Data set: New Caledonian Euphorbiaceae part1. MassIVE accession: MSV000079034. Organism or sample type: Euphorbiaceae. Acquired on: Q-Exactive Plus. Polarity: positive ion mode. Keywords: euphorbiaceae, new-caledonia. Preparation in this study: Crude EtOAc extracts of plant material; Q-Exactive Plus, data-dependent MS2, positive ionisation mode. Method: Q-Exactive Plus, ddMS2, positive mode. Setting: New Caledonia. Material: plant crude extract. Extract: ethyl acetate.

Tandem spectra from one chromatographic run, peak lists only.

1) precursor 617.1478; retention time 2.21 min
[105.0337] 347
[109.0284] 29
[123.0440] 200
[127.0391] 29
[145.0258] 25
[193.0107] 52
[229.0317] 999
[230.0351] 21
[249.0755] 75
[289.0676] 181
[411.1062] 24
[429.1137] 22

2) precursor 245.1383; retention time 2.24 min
[55.0185] 35
[55.0549] 232
[57.0342] 200
[67.0548] 126
[69.0341] 68
[69.0704] 46
[79.0547] 80
[81.0704] 98
[83.0496] 29
[83.0860] 333
[84.0893] 20
[93.0702] 50
[97.1015] 999
[98.1048] 37
[101.0965] 22
[107.0858] 239
[109.1013] 38
[111.0807] 23
[117.0701] 22
[125.0962] 934
[126.0992] 43
[135.0804] 73
[143.1065] 28
[153.0907] 38
[171.1015] 90
[189.1120] 226
[245.1381] 71

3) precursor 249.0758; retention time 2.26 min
[53.0393] 82
[69.0341] 213
[81.0339] 999
[97.0292] 26
[99.0445] 28
[105.0338] 817
[109.0285] 441
[123.0444] 81
[127.0391] 24
[161.0596] 75
[188.9254] 36
[203.0706] 24
[203.9384] 30
[208.9439] 29
[213.0556] 22
[226.9543] 41
[249.0769] 124

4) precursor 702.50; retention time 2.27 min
[64.2340] 15
[702.4968] 999

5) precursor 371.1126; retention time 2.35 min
[55.0186] 39
[85.0289] 71
[95.0496] 32
[105.0338] 999
[106.0372] 31
[114.0914] 29
[123.0442] 106
[137.0599] 30
[147.0440] 45
[149.0599] 40
[157.0647] 25
[159.0441] 54
[161.0596] 87
[175.0753] 56
[177.0546] 58
[185.0595] 57
[187.0391] 35
[189.0546] 125
[203.0702] 52
[207.0655] 32
[213.0547] 56
[231.0653] 30

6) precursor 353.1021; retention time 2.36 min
[63.9560] 37
[71.0133] 94
[95.0496] 30
[105.0338] 999
[106.0372] 40
[160.0518] 56
[161.0597] 296
[175.0752] 33
[185.0596] 88
[187.0388] 150
[189.0546] 23
[201.0545] 21
[203.0703] 130
[213.0546] 70
[231.0651] 139

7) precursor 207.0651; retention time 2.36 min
[57.0342] 81
[79.0547] 80
[85.0288] 143
[95.0494] 22
[105.0337] 999
[106.0371] 44
[123.0441] 114
[133.0648] 22
[135.0439] 42
[149.0595] 75
[161.0595] 116
[177.0546] 103
[184.9691] 24
[207.0650] 24

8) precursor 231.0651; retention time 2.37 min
[55.0185] 466
[67.0184] 87
[68.9976] 58
[71.0133] 265
[81.0339] 83
[85.9801] 180
[95.0496] 24
[105.0337] 999
[105.0701] 63
[106.0371] 50
[109.0286] 165
[123.0442] 66
[129.0699] 132
[133.0649] 54
[135.0443] 46
[141.0702] 48
[147.0439] 55
[147.0800] 131
[157.0647] 237
[159.0442] 65
[160.0517] 111
[161.0595] 840
[162.0633] 51
[163.0388] 59
[171.0435] 23
[173.0603] 24
[175.0751] 416
[185.0595] 848
[186.0636] 60
[189.0542] 126
[201.0540] 24
[203.0702] 521
[204.0729] 40
[213.0542] 644
[214.0586] 59
[231.0655] 466

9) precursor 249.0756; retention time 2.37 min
[53.0393] 64
[55.0185] 25
[69.0341] 210
[71.0497] 39
[79.0548] 26
[81.0340] 999
[82.0372] 32
[85.0288] 33
[97.0289] 44
[99.0444] 71
[105.0338] 870
[106.0371] 35
[109.0287] 407
[110.0321] 23
[123.0444] 59
[127.0391] 30
[147.0441] 34
[149.0597] 32
[161.0597] 173
[163.0756] 25
[175.0753] 71
[177.0547] 44
[185.0599] 80
[189.0549] 31
[203.0699] 58
[213.0546] 47
[231.0651] 64
[249.0757] 153

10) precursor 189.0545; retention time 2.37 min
[55.0186] 26
[64.0801] 17
[64.0842] 42
[91.0547] 48
[105.0338] 129
[105.0702] 160
[115.0545] 88
[132.0570] 15
[133.0649] 209
[134.0683] 15
[143.0490] 27
[160.0518] 66
[161.0597] 516
[162.0629] 29
[189.0547] 999

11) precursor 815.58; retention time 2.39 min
[230.0494] 6
[349.4339] 6
[815.5815] 999

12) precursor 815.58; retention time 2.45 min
[64.0407] 22
[64.0445] 49
[815.5805] 999

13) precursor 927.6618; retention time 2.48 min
[927.6611] 999

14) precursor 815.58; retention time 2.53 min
[165.1671] 5
[167.1986] 6
[236.1835] 6
[457.0224] 5
[686.1443] 5
[752.8093] 6
[815.5806] 999

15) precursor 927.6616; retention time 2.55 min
[927.6610] 999

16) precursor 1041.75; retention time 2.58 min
[1040.7454] 861
[1041.7478] 999

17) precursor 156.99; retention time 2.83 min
[53.9397] 91
[61.0111] 31
[72.9376] 64
[73.9379] 26
[74.9380] 299
[78.9974] 132
[86.9734] 21
[88.9525] 30
[90.9480] 22
[92.9483] 103
[97.0078] 321
[105.9553] 31
[106.9920] 728
[110.0712] 69
[112.9765] 21
[113.9637] 56
[114.9654] 42
[115.9640] 997
[125.0024] 999
[126.9553] 141
[133.9498] 77
[133.9744] 226
[144.9657] 37
[151.9601] 34

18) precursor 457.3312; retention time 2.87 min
[69.0703] 360
[81.0703] 352
[83.0860] 388
[85.0653] 367
[95.0856] 638
[97.1014] 487
[107.0856] 692
[109.1014] 413
[119.0855] 517
[121.1013] 608
[131.0849] 314
[133.1009] 934
[135.1165] 620
[145.1010] 563
[147.1166] 874
[149.1324] 308
[159.1164] 699
[161.1322] 627
[171.1165] 460
[173.1322] 999
[175.1110] 281
[175.1479] 490
[177.1273] 363
[179.1060] 276
[185.1321] 578
[187.1472] 330
[189.1274] 342
[191.1426] 361
[193.1216] 319
[197.1325] 286
[199.1485] 335
[203.1421] 348
[207.1376] 291
[231.1740] 373
[235.1684] 328
[421.3101] 278

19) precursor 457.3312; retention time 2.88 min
[63.9362] 440
[69.0704] 411
[81.0703] 393
[83.0859] 488
[85.0652] 355
[95.0858] 835
[97.1014] 466
[105.0701] 380
[107.0856] 656
[109.1013] 495
[119.0855] 622
[121.1012] 926
[133.1010] 954
[135.1165] 709
[145.1009] 552
[147.1166] 998
[149.1323] 354
[157.1011] 355
[159.1166] 708
[161.1321] 599
[171.1164] 469
[173.1323] 999
[175.1116] 373
[175.1479] 470
[179.1063] 357
[181.1215] 336
[185.1322] 722
[189.1270] 474
[191.1431] 401
[193.1224] 389
[199.1477] 417
[203.1427] 375
[207.1376] 404
[231.1746] 339
[235.1690] 412
[249.1846] 340

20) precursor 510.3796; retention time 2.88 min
[69.0704] 94
[81.0701] 93
[83.0858] 104
[95.0857] 95
[96.0812] 99
[97.1011] 100
[105.0336] 88
[107.0856] 102
[109.1007] 64
[114.0915] 999
[121.1011] 92
[125.0962] 79
[133.1010] 96
[135.1161] 88
[143.1062] 76
[147.1164] 279
[157.1004] 61
[159.1169] 84
[161.1320] 101
[173.1322] 225
[177.1268] 99
[179.1067] 69
[185.1323] 251
[187.1463] 54
[189.1276] 79
[197.1334] 75
[199.1479] 85
[203.1427] 117
[209.1646] 130
[215.1432] 93
[228.1590] 121
[235.1688] 62
[249.1837] 59
[421.3101] 84
[497.7267] 69

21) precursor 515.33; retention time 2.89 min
[114.0916] 195
[209.1643] 20
[479.3166] 20
[497.3236] 999
[498.3277] 207
[515.3346] 829

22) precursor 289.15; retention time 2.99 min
[92.0495] 22
[94.0654] 103
[195.0914] 999
[196.0948] 196
[289.1522] 212

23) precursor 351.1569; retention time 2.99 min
[81.0085] 22
[114.0912] 40
[336.1313] 133
[343.8305] 28
[351.1561] 999

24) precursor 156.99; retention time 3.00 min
[53.9397] 107
[61.0112] 24
[72.9375] 58
[73.9381] 20
[74.9380] 279
[78.9974] 133
[88.9526] 24
[90.9478] 29
[92.9484] 94
[97.0078] 319
[106.9921] 757
[110.0714] 82
[113.9638] 56
[114.9650] 39
[115.9640] 989
[125.0024] 999
[126.9553] 115
[133.9499] 78
[133.9744] 196
[144.9657] 57
[151.9601] 26

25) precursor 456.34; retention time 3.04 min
[69.0703] 26
[95.0856] 25
[96.0812] 25
[107.0857] 22
[113.1075] 24
[114.0914] 999
[115.0755] 27
[115.0949] 48
[121.1011] 46
[132.1017] 55
[159.1164] 25
[171.1163] 22
[209.1646] 56
[211.1797] 51
[227.1754] 117
[228.1590] 348
[228.1796] 20
[245.1854] 119
[340.2586] 50
[341.2433] 80
[358.2683] 73

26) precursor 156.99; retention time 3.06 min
[53.9397] 85
[70.9423] 20
[72.9375] 60
[74.9380] 290
[78.9974] 109
[88.9525] 22
[90.9479] 28
[92.9483] 106
[97.0078] 252
[106.9920] 597
[110.0713] 68
[113.9636] 50
[114.9646] 39
[115.9641] 999
[125.0024] 860
[126.9552] 116
[133.9499] 67
[133.9744] 205
[144.9659] 31
[151.9603] 32

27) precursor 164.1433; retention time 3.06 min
[55.9350] 106
[71.9297] 11
[72.9376] 129
[73.9454] 13
[74.9530] 11
[84.9598] 40
[90.9480] 83
[93.0702] 10
[95.0491] 16
[105.9348] 20
[107.0854] 38
[107.9503] 18
[113.9637] 487
[118.9426] 17
[119.0853] 13
[120.1013] 11
[123.0439] 21
[131.0480] 12
[131.9740] 121
[133.9530] 12
[135.9449] 38
[137.0599] 11
[140.9720] 17
[147.0801] 14
[164.1429] 999

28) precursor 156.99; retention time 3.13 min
[53.9397] 97
[70.9422] 21
[72.9376] 51
[74.9380] 299
[78.9974] 123
[86.9735] 25
[92.9484] 112
[97.0078] 311
[105.9552] 20
[106.9921] 728
[110.0714] 71
[113.9636] 42
[114.9651] 24
[115.9641] 972
[116.9719] 28
[125.0024] 999
[126.9553] 129
[133.9501] 68
[133.9744] 193
[144.9655] 50
[151.9605] 34

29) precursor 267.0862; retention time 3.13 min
[69.0341] 73
[74.0969] 68
[79.0546] 42
[81.0339] 89
[85.0288] 100
[95.0492] 21
[97.0285] 22
[105.0336] 999
[106.0371] 46
[123.0441] 75
[127.0390] 22
[195.0915] 33

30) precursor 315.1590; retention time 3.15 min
[64.9376] 345
[173.0574] 42
[187.1115] 50
[199.1120] 71
[212.1881] 48
[213.0908] 999
[213.1261] 59
[229.0859] 88
[235.7820] 54
[297.1473] 175
[315.1582] 104

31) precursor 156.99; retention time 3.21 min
[53.9397] 75
[64.9368] 29
[72.9375] 60
[73.9380] 25
[74.9380] 290
[78.9974] 118
[88.9528] 22
[92.9483] 86
[97.0078] 290
[105.9554] 21
[106.9921] 676
[110.0713] 52
[113.9637] 46
[114.9657] 43
[115.9641] 999
[125.0025] 827
[126.9554] 119
[132.9757] 20
[133.9497] 61
[133.9744] 197
[144.9658] 34
[151.9605] 23

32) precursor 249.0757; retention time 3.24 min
[53.0391] 65
[69.0340] 234
[71.0495] 45
[81.0339] 999
[97.0287] 23
[99.0442] 56
[105.0337] 909
[106.0369] 25
[109.0286] 411
[123.0440] 54
[127.0390] 27
[203.9386] 63
[208.9436] 54
[225.9547] 50
[226.9549] 61
[249.0755] 98

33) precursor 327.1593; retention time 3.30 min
[201.0910] 21
[225.0903] 61
[239.1057] 28
[243.1012] 999
[244.1051] 94
[266.1298] 185
[267.1371] 154
[281.1541] 45
[291.1371] 103
[309.1485] 508
[310.1524] 62
[327.1585] 284

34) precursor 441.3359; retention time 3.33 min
[81.0703] 423
[93.0701] 320
[95.0858] 529
[105.0702] 352
[107.0855] 570
[109.1013] 544
[119.0854] 464
[121.1013] 530
[123.1168] 301
[131.0856] 354
[133.1013] 608
[135.1168] 588
[145.1010] 588
[147.1164] 494
[149.1318] 276
[157.1010] 226
[159.1164] 540
[161.1323] 725
[163.1478] 556
[171.1171] 328
[173.1321] 787
[175.1478] 652
[177.1270] 333
[185.1317] 404
[187.1482] 656
[189.1641] 321
[191.1425] 281
[199.1484] 289
[201.1636] 289
[213.1638] 322
[215.1790] 817
[229.1950] 236
[387.3046] 270
[405.3149] 999
[423.3276] 509
[441.3341] 407

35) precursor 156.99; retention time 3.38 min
[53.9397] 81
[72.9376] 47
[73.9382] 26
[74.9380] 280
[78.9975] 115
[88.9527] 22
[92.9484] 106
[97.0078] 238
[106.9921] 640
[110.0715] 56
[112.9764] 22
[113.9637] 47
[114.9666] 36
[115.9642] 999
[125.0025] 827
[126.9554] 104
[133.9500] 50
[133.9745] 178
[144.9657] 42
[151.9606] 23

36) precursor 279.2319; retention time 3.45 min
[55.0549] 126
[57.0342] 54
[67.0548] 683
[69.0705] 346
[71.0497] 59
[79.0548] 150
[81.0704] 999
[83.0860] 195
[85.0652] 81
[91.0543] 95
[93.0702] 267
[95.0859] 994
[97.0651] 86
[97.1015] 149
[105.0699] 127
[107.0858] 257
[109.1014] 561
[111.0807] 70
[119.0858] 118
[121.1013] 345
[123.1169] 230
[131.0856] 82
[133.1014] 108
[135.1168] 288
[137.1321] 100
[145.1010] 78
[147.1169] 108
[149.0232] 230
[149.1323] 94
[159.1168] 62
[161.1322] 85
[163.1476] 52
[173.1328] 55
[243.2107] 54
[261.2207] 135
[279.2324] 109

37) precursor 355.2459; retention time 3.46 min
[81.0026] 31
[114.0915] 119
[233.0963] 45
[283.1501] 36
[308.9001] 70
[319.2129] 58
[337.2237] 246
[355.2448] 999

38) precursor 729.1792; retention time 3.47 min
[103.0545] 39
[105.0337] 229
[131.0491] 999
[132.0527] 42
[211.0208] 81
[419.1100] 250

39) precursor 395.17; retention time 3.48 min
[63.9551] 135
[98.0967] 999
[182.1541] 118
[311.1172] 501
[312.1193] 34

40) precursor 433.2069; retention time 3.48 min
[55.0549] 50
[83.0495] 87
[83.0859] 25
[101.0600] 23
[111.0443] 248
[113.0598] 22
[127.0756] 58
[129.0547] 37
[155.0701] 999
[156.0733] 41
[173.0808] 179
[217.1069] 86
